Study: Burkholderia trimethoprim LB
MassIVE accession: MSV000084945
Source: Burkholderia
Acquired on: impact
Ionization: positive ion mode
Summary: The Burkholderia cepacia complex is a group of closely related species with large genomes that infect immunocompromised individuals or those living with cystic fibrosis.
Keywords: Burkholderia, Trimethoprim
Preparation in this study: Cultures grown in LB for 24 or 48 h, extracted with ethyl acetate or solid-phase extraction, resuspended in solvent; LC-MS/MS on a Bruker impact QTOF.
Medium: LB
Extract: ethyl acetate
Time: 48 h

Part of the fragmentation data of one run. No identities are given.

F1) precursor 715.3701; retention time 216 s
peakList <- data.frame(m_z = c(84.9594, 249.0893, 267.1022, 285.1122, 295.0965, 296.1006, 303.1237, 313.1071, 314.1108, 331.1183, 332.1204, 505.2336, 506.2377, 507.2361, 523.2458, 524.2460),
  rel_int = c(54, 45, 51, 41, 776, 106, 43, 999, 145, 698, 99, 615, 137, 35, 234, 76))

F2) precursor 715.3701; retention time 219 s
peakList <- data.frame(m_z = c(84.9593, 249.0909, 267.1010, 285.1113, 295.0962, 296.0987, 313.1066, 314.1090, 331.1174, 332.1215, 333.1214, 505.2325, 506.2362, 507.2375, 523.2433, 524.2466),
  rel_int = c(47, 31, 38, 39, 693, 82, 999, 126, 673, 102, 20, 570, 124, 46, 238, 60))

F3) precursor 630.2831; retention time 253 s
peakList <- data.frame(m_z = c(245.1282, 264.1019, 265.1052, 266.0992, 386.1626, 386.6638, 387.1653, 389.1720, 508.2220),
  rel_int = c(36, 999, 66, 21, 232, 128, 37, 26, 28))

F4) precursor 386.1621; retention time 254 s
peakList <- data.frame(m_z = c(120.0800, 140.0686, 245.1296, 264.1018, 265.1043, 283.0753, 301.0881, 319.0963),
  rel_int = c(70, 34, 88, 999, 77, 96, 87, 58))

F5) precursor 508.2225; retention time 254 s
peakList <- data.frame(m_z = c(245.1284, 264.1022, 265.1049, 267.1104, 268.1133, 386.1615, 386.6639),
  rel_int = c(34, 370, 27, 999, 42, 32, 23))

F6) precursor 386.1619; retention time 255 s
peakList <- data.frame(m_z = c(70.0650, 120.0810, 245.1267, 264.1012, 265.1062, 283.0753, 301.0853, 319.0979),
  rel_int = c(38, 72, 64, 999, 44, 148, 128, 64))

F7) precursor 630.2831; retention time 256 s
peakList <- data.frame(m_z = c(245.1277, 264.1017, 265.1045, 386.1619, 386.6625, 387.1651, 389.1704, 508.2228),
  rel_int = c(40, 999, 65, 277, 125, 41, 29, 25))

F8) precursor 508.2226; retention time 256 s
peakList <- data.frame(m_z = c(245.1282, 264.1021, 265.1047, 267.1101, 268.1138, 386.1618),
  rel_int = c(35, 385, 32, 999, 45, 34))

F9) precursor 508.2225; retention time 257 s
peakList <- data.frame(m_z = c(245.1285, 264.1017, 265.1077, 267.1102, 268.1130, 386.1612),
  rel_int = c(33, 339, 25, 999, 39, 35))

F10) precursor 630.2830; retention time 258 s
peakList <- data.frame(m_z = c(245.1285, 250.0844, 264.1023, 265.1040, 386.1625, 386.6636, 387.1666, 508.2249),
  rel_int = c(42, 24, 999, 75, 287, 121, 45, 28))

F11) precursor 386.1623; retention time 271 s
peakList <- data.frame(m_z = c(70.0647, 120.0808, 140.0685, 228.0823, 245.1289, 264.1019, 265.1059, 283.0744, 301.0858, 319.0970),
  rel_int = c(32, 48, 35, 44, 97, 999, 49, 108, 132, 60))

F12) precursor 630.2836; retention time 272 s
peakList <- data.frame(m_z = c(245.1277, 264.1019, 265.1042, 386.1613, 386.6639, 387.1648, 389.1724),
  rel_int = c(39, 999, 58, 258, 106, 35, 22))

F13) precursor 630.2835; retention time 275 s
peakList <- data.frame(m_z = c(245.1286, 264.1017, 265.1050, 386.1617, 386.6637, 387.1650, 389.1697, 508.2234),
  rel_int = c(28, 999, 68, 289, 105, 39, 27, 31))

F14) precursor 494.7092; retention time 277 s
peakList <- data.frame(m_z = c(239.0802, 245.0766, 245.1260, 246.1311, 250.0861, 251.0890, 259.0914, 264.1008, 372.1461),
  rel_int = c(66, 44, 99, 55, 999, 62, 202, 64, 86))

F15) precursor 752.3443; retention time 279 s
peakList <- data.frame(m_z = c(264.1017, 265.1045, 386.1620, 386.6636, 508.2220, 508.7231, 509.2254),
  rel_int = c(999, 72, 154, 77, 156, 109, 35))

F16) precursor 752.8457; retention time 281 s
peakList <- data.frame(m_z = c(264.1013, 265.1040, 266.0981, 386.1617, 386.6631, 508.2215, 508.7230, 509.2251),
  rel_int = c(999, 62, 23, 141, 69, 152, 90, 36))

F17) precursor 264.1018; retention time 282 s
peakList <- data.frame(m_z = c(70.0649, 91.0536, 120.0809, 129.0519, 138.0571, 160.0526, 169.0563, 190.0585, 245.1288, 264.1016),
  rel_int = c(81, 72, 127, 49, 90, 60, 78, 52, 92, 999))

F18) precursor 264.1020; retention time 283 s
peakList <- data.frame(m_z = c(91.0550, 120.0802, 136.0061, 138.0573, 151.0463, 160.0504, 181.0756, 199.0610, 245.1295, 264.1016),
  rel_int = c(65, 110, 54, 103, 63, 71, 62, 87, 76, 999))

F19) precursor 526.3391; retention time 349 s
peakList <- data.frame(m_z = c(130.0651, 131.0683, 132.0809, 227.1751, 229.1541, 300.1710, 301.1733),
  rel_int = c(999, 83, 22, 47, 29, 597, 100))

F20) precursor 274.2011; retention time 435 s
peakList <- data.frame(m_z = c(84.0797, 85.0651, 111.9845, 116.0493, 129.9959, 144.0441, 145.0466, 148.0977, 150.0753, 243.1124, 255.0247),
  rel_int = c(48, 39, 148, 68, 81, 999, 91, 73, 39, 45, 44))

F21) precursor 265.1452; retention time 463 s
peakList <- data.frame(m_z = c(110.9742, 140.0015),
  rel_int = c(644, 999))

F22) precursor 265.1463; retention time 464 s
peakList <- data.frame(m_z = c(140.0023),
  rel_int = c(999))

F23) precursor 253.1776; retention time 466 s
peakList <- data.frame(m_z = c(86.0967, 94.0281, 181.0768, 207.1128, 253.1773),
  rel_int = c(33, 35, 37, 114, 999))

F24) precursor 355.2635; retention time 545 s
peakList <- data.frame(m_z = c(70.0647, 81.0702, 93.0700, 95.0853, 105.0695, 107.0858, 109.1012, 112.0874, 116.0708, 119.0857, 133.1004, 145.1022, 147.1174, 158.0927, 159.1173, 161.1335, 175.1188, 213.1639, 355.2627),
  rel_int = c(55, 60, 62, 89, 99, 66, 50, 61, 134, 121, 61, 113, 88, 166, 79, 61, 81, 87, 999))

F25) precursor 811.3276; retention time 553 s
peakList <- data.frame(m_z = c(409.1618, 410.1651, 411.1697, 422.1455, 425.1543, 426.1557, 617.7906),
  rel_int = c(999, 208, 25, 26, 357, 75, 28))

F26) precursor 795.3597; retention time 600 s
peakList <- data.frame(m_z = c(409.1738, 410.1775, 411.1793, 795.3571),
  rel_int = c(999, 165, 25, 118))

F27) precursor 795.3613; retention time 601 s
peakList <- data.frame(m_z = c(409.1746, 410.1780, 411.1812, 795.3608),
  rel_int = c(999, 209, 26, 134))

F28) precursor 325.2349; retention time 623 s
peakList <- data.frame(m_z = c(81.0697, 95.0856, 167.0603, 168.0642, 185.0711, 186.0738, 195.0550, 213.0660, 262.1345, 268.2635, 280.1443, 281.1476, 325.2344),
  rel_int = c(46, 45, 999, 102, 785, 63, 151, 195, 49, 192, 569, 62, 194))

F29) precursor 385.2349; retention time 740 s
peakList <- data.frame(m_z = c(267.2686, 385.2340),
  rel_int = c(142, 999))

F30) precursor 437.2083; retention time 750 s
peakList <- data.frame(m_z = c(113.0273, 131.0371, 149.0228, 167.9968, 177.0015, 186.0072, 195.0127, 204.0182, 204.9808, 217.0536, 222.9919, 235.0640, 241.0026, 247.0648, 251.0755, 253.0742, 261.0434, 262.0467, 265.0735, 270.1014, 271.0863, 279.0543, 279.1062, 280.0580, 288.1120, 297.0652, 298.0676, 298.1321, 307.1383, 308.1409, 315.0731, 316.1419, 335.1178, 353.1249, 409.1822, 437.2081),
  rel_int = c(41, 38, 57, 43, 105, 128, 268, 89, 167, 100, 116, 128, 68, 36, 123, 110, 302, 50, 41, 95, 65, 297, 203, 44, 42, 302, 47, 247, 609, 55, 41, 50, 91, 67, 89, 999))

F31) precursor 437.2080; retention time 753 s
peakList <- data.frame(m_z = c(113.0272, 149.0233, 160.9911, 167.9965, 177.0021, 186.0074, 195.0128, 204.0181, 204.9808, 217.0535, 222.9915, 235.0644, 241.0027, 242.0705, 247.0645, 251.0753, 253.0751, 261.0436, 262.0470, 265.0750, 270.1014, 271.0862, 279.0541, 279.1064, 280.0588, 297.0650, 298.0686, 298.1325, 307.1379, 308.1411, 315.0749, 316.1434, 335.1172, 353.1276, 409.1853, 437.2087),
  rel_int = c(34, 58, 38, 83, 111, 125, 164, 53, 178, 137, 131, 130, 64, 38, 42, 89, 89, 325, 45, 55, 88, 39, 301, 210, 37, 224, 30, 375, 772, 64, 29, 46, 66, 65, 74, 999))

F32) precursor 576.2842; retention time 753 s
peakList <- data.frame(m_z = c(149.0230, 186.0073, 195.0126, 214.0385, 223.0439, 242.0698, 251.0753, 261.0432, 270.1012, 279.0542, 279.1066, 279.1593, 298.1327, 301.1410, 302.1448, 307.1378, 427.0706, 437.2086, 437.7102, 438.2119, 483.1333, 539.1956),
  rel_int = c(26, 25, 26, 30, 39, 41, 67, 26, 21, 21, 50, 21, 25, 999, 89, 50, 23, 388, 202, 62, 22, 27))

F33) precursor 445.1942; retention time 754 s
peakList <- data.frame(m_z = c(105.0333, 149.0229, 152.9633, 164.9636, 184.9901, 192.9586, 193.9938, 194.9749, 197.0808, 202.9997, 209.9594, 210.9674, 220.9540, 222.0238, 227.9705, 231.0303, 238.9632, 241.0510, 250.0568, 259.0621, 277.0907, 278.0875, 279.0890, 283.0260, 287.0934, 295.0255, 306.1186, 307.1221, 317.0101, 324.9804, 335.0949, 342.9887, 351.0901, 381.0413, 411.1240),
  rel_int = c(285, 408, 45, 132, 47, 126, 168, 68, 140, 144, 58, 97, 150, 174, 57, 116, 155, 48, 534, 150, 62, 680, 74, 60, 118, 94, 999, 126, 47, 132, 77, 93, 115, 57, 62))

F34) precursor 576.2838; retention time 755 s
peakList <- data.frame(m_z = c(149.0233, 186.0071, 195.0124, 214.0381, 223.0439, 242.0695, 251.0753, 261.0432, 270.1013, 279.0535, 279.1064, 298.1330, 301.1408, 302.1444, 307.1380, 427.0695, 437.2082, 437.7100, 438.2109, 483.1328, 539.1955),
  rel_int = c(31, 23, 27, 30, 41, 37, 66, 26, 22, 22, 47, 25, 999, 95, 54, 21, 351, 195, 59, 22, 26))

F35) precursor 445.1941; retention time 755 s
peakList <- data.frame(m_z = c(81.0698, 105.0335, 149.0232, 164.9632, 175.9818, 182.9739, 184.9883, 192.9581, 193.9930, 197.0808, 202.9987, 210.9699, 220.9546, 221.9587, 222.0247, 231.0297, 235.0968, 238.9636, 250.0571, 259.0609, 278.0874, 279.0894, 287.0918, 295.0271, 306.1189, 307.1222, 316.1261, 324.9786, 351.0881, 381.0428, 411.1225, 413.0326),
  rel_int = c(59, 306, 393, 95, 56, 62, 57, 135, 141, 328, 151, 77, 190, 59, 138, 98, 54, 129, 553, 143, 804, 75, 86, 61, 999, 121, 60, 154, 154, 53, 61, 69))

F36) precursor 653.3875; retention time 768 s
peakList <- data.frame(m_z = c(375.2497, 376.2537, 595.3798, 653.3848),
  rel_int = c(387, 76, 42, 999))

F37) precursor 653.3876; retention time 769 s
peakList <- data.frame(m_z = c(375.2502, 376.2539, 595.3830, 596.3824, 653.3862),
  rel_int = c(413, 107, 31, 18, 999))

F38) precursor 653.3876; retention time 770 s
peakList <- data.frame(m_z = c(375.2502, 376.2541, 567.2766, 595.3810, 596.3839, 653.3864),
  rel_int = c(381, 91, 15, 38, 17, 999))

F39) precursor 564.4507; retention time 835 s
peakList <- data.frame(m_z = c(85.1009, 265.1843, 283.1943, 295.2242, 311.1883, 329.2000, 347.2123, 428.3328, 428.8348, 429.3349, 437.3363),
  rel_int = c(54, 49, 65, 235, 172, 117, 121, 999, 603, 158, 52))

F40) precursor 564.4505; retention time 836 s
peakList <- data.frame(m_z = c(71.0851, 265.1849, 283.1943, 295.2240, 301.2065, 311.1893, 329.1989, 347.2132, 428.3316, 428.8344, 429.3350),
  rel_int = c(49, 54, 69, 189, 76, 100, 109, 94, 999, 604, 122))
